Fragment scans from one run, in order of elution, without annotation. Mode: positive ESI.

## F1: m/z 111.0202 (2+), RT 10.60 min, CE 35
strong (>30%): 116.961 88.503 100.011 134.972 42.034 97.508 157.988
medium (5-30%): 75.935 93.946
weak (<5%): 58.932 79.497 91.005 85.943 178.284

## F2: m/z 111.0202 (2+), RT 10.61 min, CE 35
strong (>30%): 116.962 88.503 100.011 134.972 42.034 97.508 157.988
medium (5-30%): 75.935 100.513
weak (<5%): 58.932 178.288 93.946 89.005 91.006

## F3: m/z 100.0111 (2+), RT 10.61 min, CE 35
strong (>30%): 60.044 59.060 43.018 55.054
medium (5-30%): 42.034 72.080 149.615 149.605 149.625 44.013 56.049 58.065 44.049 149.595

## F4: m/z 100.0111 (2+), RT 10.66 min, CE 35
strong (>30%): 55.054 72.080 43.018
medium (5-30%): 42.034 178.293 56.049 44.049 83.085 178.283 58.065 44.013 58.028 82.065 70.065

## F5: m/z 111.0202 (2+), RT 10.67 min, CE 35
strong (>30%): 88.503 116.962 100.011 42.034
medium (5-30%): 97.508 134.972 75.935 157.988
weak (<5%): 58.932

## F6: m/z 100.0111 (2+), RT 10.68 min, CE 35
strong (>30%): 60.044 59.060 43.018
medium (5-30%): 55.054 42.034 72.080 178.284 44.049 178.294
weak (<5%): 58.065 56.049 77.041 58.028 83.085

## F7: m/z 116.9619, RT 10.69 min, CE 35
strong (>30%): 72.080 100.112 70.065 55.054 72.044 58.065 43.018 44.049 71.068 91.054 75.026 93.036
medium (5-30%): 60.044

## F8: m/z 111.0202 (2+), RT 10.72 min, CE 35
strong (>30%): 100.011 116.962 88.503 134.972 42.034 97.508
medium (5-30%): 157.988 75.935 58.932
weak (<5%): 93.946 178.288 91.005 85.943 79.497

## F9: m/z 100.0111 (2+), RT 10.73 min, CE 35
strong (>30%): 55.054 72.080 43.018
medium (5-30%): 44.049 83.085 56.049 178.283 178.293 42.034 58.065 70.065 77.041 44.013 57.057

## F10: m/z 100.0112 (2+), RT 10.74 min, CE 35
strong (>30%): 59.060 60.044 43.018 55.054
medium (5-30%): 42.034 72.080 178.291 44.049 56.049 44.013 83.085
weak (<5%): 77.041 58.065 178.282

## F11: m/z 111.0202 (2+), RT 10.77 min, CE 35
strong (>30%): 88.503 116.962 100.011 42.034
medium (5-30%): 97.508 134.972 75.935 157.988
weak (<5%): 58.932 178.288 79.497

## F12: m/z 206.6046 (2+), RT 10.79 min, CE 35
strong (>30%): 115.964
medium (5-30%): 116.971 165.991 133.974 98.961 184.001 156.990
weak (<5%): 165.113 84.945

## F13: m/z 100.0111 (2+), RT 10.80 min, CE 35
strong (>30%): 55.054 72.080 43.018
medium (5-30%): 44.049 44.013 83.085 77.041 56.049 70.065 58.029 42.034 178.287 82.065 72.044

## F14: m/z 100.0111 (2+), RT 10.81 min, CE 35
strong (>30%): 59.060 60.044 43.018 55.054
medium (5-30%): 42.034 72.081 178.291 44.049 56.049
weak (<5%): 44.013 77.041 178.282 83.085 59.031

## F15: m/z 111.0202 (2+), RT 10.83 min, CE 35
strong (>30%): 116.962 100.011 88.503 134.972 42.034 97.508
medium (5-30%): 157.988 75.935 58.932
weak (<5%): 91.005 93.946 79.497 85.943

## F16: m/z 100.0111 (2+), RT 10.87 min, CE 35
strong (>30%): 55.054 72.080 43.018
medium (5-30%): 178.291 44.049 58.065 42.034 56.049 83.085 77.041 57.057 70.065 82.065 44.013

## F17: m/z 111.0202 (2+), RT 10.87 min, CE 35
strong (>30%): 116.962 100.011 88.503 134.972 42.034 97.508
medium (5-30%): 157.988 75.935
weak (<5%): 93.946 58.932 91.005 79.498

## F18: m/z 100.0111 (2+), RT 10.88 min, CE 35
strong (>30%): 59.060 60.044 43.018 55.054
medium (5-30%): 42.034 72.080 178.293 44.049 178.283
weak (<5%): 72.068 44.013 70.065 56.049 58.065

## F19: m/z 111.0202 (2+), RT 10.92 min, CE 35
strong (>30%): 116.962 100.011 88.503 134.972 42.034 97.508
medium (5-30%): 157.988 75.935 58.932
weak (<5%): 93.946 91.006 178.289 85.943

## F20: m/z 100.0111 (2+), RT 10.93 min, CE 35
strong (>30%): 55.054 72.080 43.018
medium (5-30%): 44.049 58.065 83.085 56.049 70.065 42.034 77.041 57.057 44.013 58.029 41.038

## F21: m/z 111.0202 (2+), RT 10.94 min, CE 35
strong (>30%): 88.503 116.962 100.011 42.034
medium (5-30%): 97.508 75.935 134.972 157.988
weak (<5%): 58.932 89.005 93.946 85.943

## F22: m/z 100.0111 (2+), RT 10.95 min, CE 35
strong (>30%): 59.060 43.018 60.044 55.054
medium (5-30%): 42.034 72.080 178.293 44.049 70.065
weak (<5%): 58.065 178.282 72.068 44.013 83.085

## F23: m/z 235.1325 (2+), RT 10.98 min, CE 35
strong (>30%): 86.096
medium (5-30%): 194.117
weak (<5%): 235.132 149.615 149.605

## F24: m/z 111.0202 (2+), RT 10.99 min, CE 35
strong (>30%): 116.962 100.011 88.503 134.972 42.034 97.508 157.988
medium (5-30%): 75.935 178.289 58.932
weak (<5%): 93.946 91.005 79.498

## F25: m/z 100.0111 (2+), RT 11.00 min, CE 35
strong (>30%): 55.054 72.080 43.018
medium (5-30%): 44.049 42.034 56.049 70.065 58.065 58.052 83.085 44.013 57.045 57.057 178.286

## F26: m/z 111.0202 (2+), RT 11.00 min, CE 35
strong (>30%): 88.503 116.962 100.011 42.034
medium (5-30%): 97.508 134.972 75.935 157.988
weak (<5%): 58.932 89.005 178.289 79.497 93.946 100.512

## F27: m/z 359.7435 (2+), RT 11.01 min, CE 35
strong (>30%): 95.085 406.212 242.019 240.129 97.064 241.021 109.101 71.085 81.070 149.612 240.629 167.982 462.238 83.085

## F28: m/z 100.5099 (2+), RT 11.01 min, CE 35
strong (>30%): 59.060 43.018 60.044 55.054
medium (5-30%): 42.034 72.080 178.287 44.049
weak (<5%): 56.049 44.013 58.065 83.085 70.065

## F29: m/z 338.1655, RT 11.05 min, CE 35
strong (>30%): 253.104 268.804 97.101 57.070 243.098 159.895
medium (5-30%): 63.987 176.091 281.978 55.988 90.940 88.090 58.999

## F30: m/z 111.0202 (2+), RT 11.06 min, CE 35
strong (>30%): 116.962 100.011 88.503 134.972 42.034 97.508 157.988
medium (5-30%): 75.935 178.285 58.932
weak (<5%): 93.946 91.005 79.498

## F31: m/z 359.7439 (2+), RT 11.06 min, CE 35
strong (>30%): 178.286 97.064 406.211 123.080 95.085 109.101 113.059 99.044 109.065 169.085 115.075 83.085 81.070
medium (5-30%): 121.101

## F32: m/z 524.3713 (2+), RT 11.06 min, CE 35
strong (>30%): 524.370 184.073 104.107
medium (5-30%): 313.274 359.244 506.360 406.212 359.744 86.096 405.214 95.085 239.237 388.202
weak (<5%): 109.101

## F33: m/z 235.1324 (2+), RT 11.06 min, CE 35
strong (>30%): 86.096
medium (5-30%): 149.612 194.117 149.622 190.998 149.602 235.132 149.632
weak (<5%): 57.070 123.080 167.982 193.993 149.593 133.101

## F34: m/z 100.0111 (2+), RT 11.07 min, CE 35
strong (>30%): 55.054 72.080
medium (5-30%): 44.049 43.018 42.034 58.065 70.065 83.085 56.049 57.057 58.052 41.038 58.029 178.287

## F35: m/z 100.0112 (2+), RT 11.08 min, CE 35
strong (>30%): 59.060 60.044 43.018 55.054 42.034
medium (5-30%): 72.080 44.049 44.013
weak (<5%): 56.049 83.085 58.065 178.286 58.029

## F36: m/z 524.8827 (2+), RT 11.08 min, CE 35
strong (>30%): 313.274 184.073 406.212 359.744 104.107 360.243
medium (5-30%): 95.085 239.237 480.249 314.277 388.202 332.175 407.214 109.101

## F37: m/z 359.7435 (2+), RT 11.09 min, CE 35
strong (>30%): 178.293 361.308 468.563 361.270
medium (5-30%): 542.756 704.114 89.621 195.365 83.085 171.338 68.685 71.572 73.853 144.771

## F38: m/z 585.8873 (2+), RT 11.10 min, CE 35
strong (>30%): 478.328 362.165 479.331
medium (5-30%): 363.167 502.329 86.096 184.073 338.164 526.329 504.264 504.343 313.273 163.015 419.255

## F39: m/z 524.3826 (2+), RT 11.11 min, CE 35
strong (>30%): 184.073 313.273 104.107 406.212 359.244 359.744
medium (5-30%): 95.085 405.214 239.237 379.757 388.202 380.257 718.479 479.250

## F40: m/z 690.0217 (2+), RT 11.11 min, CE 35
strong (>30%): 184.073 313.274
medium (5-30%): 359.245 406.214 359.745 405.215 718.481 388.203 360.245 149.612 239.237 95.085 149.622 332.176

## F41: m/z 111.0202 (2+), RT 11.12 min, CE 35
strong (>30%): 88.503 116.962 100.011
medium (5-30%): 42.034 97.508 134.972 75.935 157.988
weak (<5%): 58.932

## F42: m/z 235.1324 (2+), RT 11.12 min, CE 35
strong (>30%): 86.096
medium (5-30%): 190.998
weak (<5%): 194.117 235.132 167.983 178.291 57.070

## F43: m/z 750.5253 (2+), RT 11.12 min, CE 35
strong (>30%): 478.328
medium (5-30%): 362.165 479.332 361.166 184.073 133.085 502.329 149.612 526.328 420.248 149.622 149.601 419.256 147.101

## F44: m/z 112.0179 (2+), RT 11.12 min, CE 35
strong (>30%): 116.962 88.503 100.011 134.972 42.034 97.508 157.988
medium (5-30%): 75.935 100.513 58.932
weak (<5%): 93.946 89.005 91.006 112.021

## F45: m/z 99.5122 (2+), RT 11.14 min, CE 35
strong (>30%): 55.054 72.080 43.018 42.034
medium (5-30%): 44.049 56.049 58.065 82.065 83.085 70.065 58.052 58.029 57.057 72.044

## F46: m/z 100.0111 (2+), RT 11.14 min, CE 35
strong (>30%): 59.060 43.018 60.044 55.054
medium (5-30%): 42.034 72.080 178.286 44.049 56.049
weak (<5%): 58.065 83.085 70.065

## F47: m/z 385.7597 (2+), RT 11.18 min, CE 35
strong (>30%): 414.217 340.180 95.085 265.252 81.070 109.101 121.101 190.003 339.289 344.139 83.085 149.610 358.191 270.102

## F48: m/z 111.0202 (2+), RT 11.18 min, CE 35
strong (>30%): 88.503 116.962 100.011 42.034
medium (5-30%): 97.508 134.972 75.935 157.988
weak (<5%): 178.289 58.932

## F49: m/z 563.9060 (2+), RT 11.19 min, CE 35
strong (>30%): 414.217 265.252 413.219 339.288 340.180
medium (5-30%): 385.760 385.259 339.250 247.241 415.218 121.101 386.258 358.191 95.085

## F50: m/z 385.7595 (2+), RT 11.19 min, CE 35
strong (>30%): 178.284 414.218 340.180 178.294 265.252 95.085 81.070 339.288 83.085 121.101 109.101
medium (5-30%): 358.191 415.220 149.132

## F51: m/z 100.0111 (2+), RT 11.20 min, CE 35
strong (>30%): 55.054 72.080
medium (5-30%): 43.018 44.049 42.034 56.049 58.065 70.065 83.085 178.287 57.057 58.029 59.031
weak (<5%): 77.041

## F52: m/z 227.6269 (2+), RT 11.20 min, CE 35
strong (>30%): 100.967 144.957 119.975
medium (5-30%): 162.967 118.967 145.954 116.962 163.965 101.964 59.940 118.977 142.991 117.969 141.983

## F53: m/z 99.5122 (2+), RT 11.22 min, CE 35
strong (>30%): 59.060 43.018 42.034 60.044
medium (5-30%): 55.054 72.080 56.049 44.049 44.013 178.285 58.065
weak (<5%): 101.071

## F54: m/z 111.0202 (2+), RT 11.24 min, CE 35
strong (>30%): 116.962 100.011 88.503 134.972 42.034 97.508 157.988
medium (5-30%): 75.935 58.932
weak (<5%): 93.946 91.005 79.498 85.943 117.970

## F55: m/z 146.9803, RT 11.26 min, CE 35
strong (>30%): 64.927
medium (5-30%): 123.964 105.953 91.054
weak (<5%): 119.085 146.980

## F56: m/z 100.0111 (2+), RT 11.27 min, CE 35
strong (>30%): 55.054 72.080
medium (5-30%): 43.018 178.290 44.049 70.065 57.057 58.065 83.085 42.034 56.049
weak (<5%): 57.045 58.029 44.021

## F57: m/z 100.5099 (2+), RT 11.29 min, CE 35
strong (>30%): 59.060 43.018 55.054 60.044
medium (5-30%): 42.034 72.080 44.049
weak (<5%): 44.013 56.049 83.085 58.065 57.057

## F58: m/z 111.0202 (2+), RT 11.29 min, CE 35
strong (>30%): 88.503 116.962 100.011 42.034
medium (5-30%): 97.508 134.972 75.935 157.988
weak (<5%): 58.932 89.005 93.946

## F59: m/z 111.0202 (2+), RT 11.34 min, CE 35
strong (>30%): 100.011 116.962 88.503 134.972 42.034 97.508
medium (5-30%): 157.988 75.935
weak (<5%): 43.018 91.006 58.932 79.497 93.946

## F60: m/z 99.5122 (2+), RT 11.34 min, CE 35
strong (>30%): 55.054 72.080
medium (5-30%): 43.018 44.049 178.293 42.034 56.049 58.065 83.085 178.283 70.065 57.057 82.065 58.029

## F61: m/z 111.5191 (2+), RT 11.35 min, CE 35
strong (>30%): 88.503 116.962 100.011
medium (5-30%): 42.034 97.508 134.972 75.935 111.519 157.988
weak (<5%): 58.932 93.946 79.497 89.005

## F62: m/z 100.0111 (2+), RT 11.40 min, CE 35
strong (>30%): 55.054 72.080
medium (5-30%): 43.018 44.049 42.034 70.065 83.085 178.285 58.065 56.049 57.057
weak (<5%): 82.065 44.013 58.029

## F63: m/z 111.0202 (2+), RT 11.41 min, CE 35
strong (>30%): 116.962 100.011 88.503 134.972 42.034 97.508 157.988
medium (5-30%): 75.935 93.946 58.932
weak (<5%): 43.018 85.943 91.005 79.498

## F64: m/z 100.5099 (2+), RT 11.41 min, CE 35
strong (>30%): 59.060 43.018 55.054
medium (5-30%): 60.044 42.034 72.080 44.049
weak (<5%): 178.284 178.294 44.013 56.049 58.065 70.065

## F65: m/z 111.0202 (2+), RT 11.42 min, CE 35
strong (>30%): 88.503 116.962 100.011 42.034
medium (5-30%): 97.508 134.972 75.935 157.988
weak (<5%): 58.932 89.005 93.946

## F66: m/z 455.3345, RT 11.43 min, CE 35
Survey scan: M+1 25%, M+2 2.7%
strong (>30%): 455.333
weak (<5%): 209.078 97.065 123.080 267.120 109.101 121.101 95.085 109.064 253.140 81.070 59.060 123.041 111.079

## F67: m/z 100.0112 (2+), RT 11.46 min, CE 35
strong (>30%): 55.054 72.080
medium (5-30%): 43.018 178.287 44.049 42.034 83.085 58.065 56.049 70.065 57.057 44.021
weak (<5%): 58.029 82.065

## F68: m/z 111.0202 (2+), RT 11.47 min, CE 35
strong (>30%): 100.011 88.503 116.961 134.972 97.508 42.034
medium (5-30%): 157.988 75.935 43.018 93.946
weak (<5%): 58.932 91.005 79.497

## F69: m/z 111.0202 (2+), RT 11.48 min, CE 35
strong (>30%): 88.503 116.962 100.011 42.034
medium (5-30%): 97.508 134.972 75.935 157.988
weak (<5%): 58.932 89.005 79.497

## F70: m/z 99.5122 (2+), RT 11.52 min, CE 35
strong (>30%): 55.054 72.080 43.018 42.034
medium (5-30%): 44.049 178.291 58.065 56.049 70.065 83.085 58.052 41.026 57.057 82.065

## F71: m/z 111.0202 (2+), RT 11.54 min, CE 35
strong (>30%): 100.011 116.962 88.503 134.972 97.508 42.034
medium (5-30%): 157.988 75.935 43.018 93.946
weak (<5%): 79.498 58.932 91.006

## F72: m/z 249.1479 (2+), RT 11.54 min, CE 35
strong (>30%): 149.612 149.622 149.601 95.085 149.632 109.101 81.070 249.148 178.288 119.085
medium (5-30%): 67.054 123.080 149.640 149.593

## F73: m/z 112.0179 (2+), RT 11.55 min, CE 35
strong (>30%): 88.503 116.962 100.011 42.034
medium (5-30%): 97.508 134.972 75.935 157.988
weak (<5%): 89.005 58.932 93.946

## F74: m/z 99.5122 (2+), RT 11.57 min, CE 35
strong (>30%): 55.054 72.080
medium (5-30%): 43.018 44.049 42.034 58.052 58.065 83.085 70.065 56.049 57.057 82.065
weak (<5%): 44.021 58.029

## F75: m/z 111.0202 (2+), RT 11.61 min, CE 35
strong (>30%): 88.503 116.962 100.011
medium (5-30%): 42.034 97.508 134.972 75.935 157.988 43.018
weak (<5%): 93.946 79.497 58.932

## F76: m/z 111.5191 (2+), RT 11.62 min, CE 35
strong (>30%): 88.503 116.962 100.011 42.034
medium (5-30%): 97.508 134.972 75.935 111.519 157.988 178.289
weak (<5%): 58.932 43.018 89.005 85.943

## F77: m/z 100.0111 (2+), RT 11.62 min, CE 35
strong (>30%): 55.054 72.080 43.018
medium (5-30%): 44.049 42.034 56.049 58.065 83.085 82.065 178.293 70.065 57.057 178.283 44.013

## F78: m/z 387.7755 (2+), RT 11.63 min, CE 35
strong (>30%): 123.080 97.064 95.085 109.101 169.086 113.059 178.291 325.200 434.243 121.101 115.075 123.117 137.096 99.044

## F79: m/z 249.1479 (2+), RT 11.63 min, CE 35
strong (>30%): 95.085 149.610 109.101 149.621 81.070 67.054 149.600 149.630 249.147
medium (5-30%): 121.101 125.090 149.591 107.085 190.999

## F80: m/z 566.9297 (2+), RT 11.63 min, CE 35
strong (>30%): 341.304 387.775 387.275 434.244 388.274
medium (5-30%): 95.085 416.233 267.268 360.206 433.245 109.101 342.308 508.281 774.541

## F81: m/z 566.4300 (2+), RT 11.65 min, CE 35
strong (>30%): 341.305 387.275 387.775 434.244 433.245
medium (5-30%): 95.085 416.233 360.206 267.268 508.280 109.101 507.282 774.539 756.528

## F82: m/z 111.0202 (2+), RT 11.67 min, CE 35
strong (>30%): 100.011 88.503 116.962 97.508 134.972 42.034
medium (5-30%): 157.988 75.935 43.018 93.946
weak (<5%): 58.932 79.497 91.005

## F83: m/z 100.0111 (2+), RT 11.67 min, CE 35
strong (>30%): 55.054 72.080
medium (5-30%): 43.018 44.049 58.065 56.049 70.065 42.034 83.085 57.057 72.068 58.052 82.065
weak (<5%): 57.045

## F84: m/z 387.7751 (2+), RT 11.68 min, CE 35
strong (>30%): 97.064 123.080 169.085 325.200 99.044 113.059 109.101 95.085 137.095 121.101 115.075 109.064 111.080 267.159

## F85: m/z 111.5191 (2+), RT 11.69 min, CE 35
strong (>30%): 88.503 116.962 100.011 42.034
medium (5-30%): 97.508 134.972 75.935 111.519 157.988
weak (<5%): 70.065 43.018 58.932 89.005 93.946

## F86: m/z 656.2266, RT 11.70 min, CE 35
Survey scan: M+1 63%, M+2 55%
strong (>30%): 89.059 123.116 123.080 570.902 510.054 161.079 74.972 79.937

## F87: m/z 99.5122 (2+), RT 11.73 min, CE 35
strong (>30%): 55.054 72.080
medium (5-30%): 43.018 44.049 70.065 56.049 58.065 57.057 42.034 83.085
weak (<5%): 82.065 58.052 85.088 53.038

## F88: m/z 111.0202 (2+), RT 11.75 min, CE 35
strong (>30%): 88.503 116.962 100.011
medium (5-30%): 42.034 97.508 75.935 134.972 70.065 157.988
weak (<5%): 43.018 58.932 93.946

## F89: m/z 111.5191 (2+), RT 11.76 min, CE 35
strong (>30%): 88.503 116.962 100.011
medium (5-30%): 42.034 97.508 134.972 75.935 111.519 157.988
weak (<5%): 178.292 58.932 43.018

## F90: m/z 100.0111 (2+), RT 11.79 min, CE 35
strong (>30%): 55.054 72.080
medium (5-30%): 44.049 43.018 178.290 58.065 83.085 70.065 57.057 56.049
weak (<5%): 42.034 58.029 44.013 44.021

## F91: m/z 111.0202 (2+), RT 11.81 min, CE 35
strong (>30%): 88.503 116.962 100.011
medium (5-30%): 42.034 97.508 134.972 75.935 178.289 43.018
weak (<5%): 157.988 70.065 93.946 79.497

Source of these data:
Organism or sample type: Homo sapiens
Acquired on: Thermo Orbitrap Fusion Lumos Tribrid
Method: reversed-phase positive
Clinical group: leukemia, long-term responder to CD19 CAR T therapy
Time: day 28 after CAR T infusion
Material: bone marrow serum
Treatment: CD19 CAR T cell therapy
Sample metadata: sample source: Bone marrow serum
Data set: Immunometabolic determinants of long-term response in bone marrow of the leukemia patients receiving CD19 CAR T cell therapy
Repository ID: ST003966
